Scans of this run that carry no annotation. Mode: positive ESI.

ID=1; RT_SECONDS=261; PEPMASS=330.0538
Mass | intensity
108.037 | 77
133.055 | 62
155.066 | 58
156.082 | 100
200.027 | 64
209.036 | 68
229.108 | 84
231.087 | 88
241.003 | 58
265.030 | 90
//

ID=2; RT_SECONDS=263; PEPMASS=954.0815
Mass | intensity
257.090 | 9
327.323 | 8
333.062 | 100
333.117 | 9
334.070 | 23
336.071 | 7
355.046 | 12
365.114 | 7
648.860 | 7
783.275 | 7
//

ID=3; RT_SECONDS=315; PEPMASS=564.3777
Mass | intensity
151.004 | 21
201.972 | 23
203.027 | 23
261.945 | 22
267.950 | 27
302.988 | 22
358.982 | 24
468.817 | 23
471.196 | 22
564.382 | 100
//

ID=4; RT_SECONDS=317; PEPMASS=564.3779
Mass | intensity
109.065 | 40
169.085 | 37
175.017 | 41
276.031 | 36
337.065 | 38
370.971 | 42
415.270 | 36
431.161 | 33
448.916 | 38
564.380 | 100
//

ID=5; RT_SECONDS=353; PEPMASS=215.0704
Mass | intensity
84.995 | 41
103.006 | 42
121.018 | 24
128.081 | 22
150.930 | 23
150.971 | 28
184.113 | 82
185.115 | 22
204.011 | 26
212.108 | 100
//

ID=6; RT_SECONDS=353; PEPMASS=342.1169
Mass | intensity
212.107 | 14
240.068 | 15
268.098 | 100
269.100 | 25
276.092 | 20
314.083 | 22
319.098 | 15
328.104 | 26
334.098 | 21
342.115 | 30
//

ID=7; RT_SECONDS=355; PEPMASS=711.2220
Mass | intensity
268.097 | 10
314.138 | 13
336.119 | 32
337.122 | 14
398.090 | 83
399.095 | 22
416.101 | 100
417.106 | 35
418.104 | 7
711.227 | 7
//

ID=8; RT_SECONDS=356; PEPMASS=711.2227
Mass | intensity
268.098 | 11
314.142 | 7
336.121 | 22
337.124 | 15
338.117 | 6
342.111 | 5
398.091 | 94
399.096 | 28
416.103 | 100
417.106 | 23
//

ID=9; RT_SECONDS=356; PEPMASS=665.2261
Mass | intensity
335.094 | 5
336.119 | 11
337.132 | 5
338.340 | 4
351.095 | 6
352.094 | 100
352.149 | 5
353.098 | 21
354.093 | 27
355.095 | 9
//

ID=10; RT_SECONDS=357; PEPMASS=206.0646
Mass | intensity
95.869 | 39
130.079 | 93
131.001 | 53
150.067 | 47
165.995 | 77
168.081 | 50
171.961 | 42
184.110 | 83
185.117 | 100
196.122 | 43
//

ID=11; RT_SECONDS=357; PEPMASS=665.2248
Mass | intensity
282.062 | 10
336.121 | 21
337.129 | 12
352.095 | 100
353.093 | 47
354.092 | 30
354.156 | 10
360.147 | 10
524.550 | 11
609.327 | 10
//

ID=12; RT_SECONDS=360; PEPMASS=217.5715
Mass | intensity
98.977 | 13
121.029 | 14
151.935 | 11
152.060 | 11
163.032 | 12
175.098 | 13
184.112 | 50
190.056 | 15
190.095 | 13
212.106 | 100
//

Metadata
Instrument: maXis
Preparation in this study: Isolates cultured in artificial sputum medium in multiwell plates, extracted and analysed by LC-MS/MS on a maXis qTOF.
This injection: run type: pooled QC
Study: CF Strains ASM Media
MassIVE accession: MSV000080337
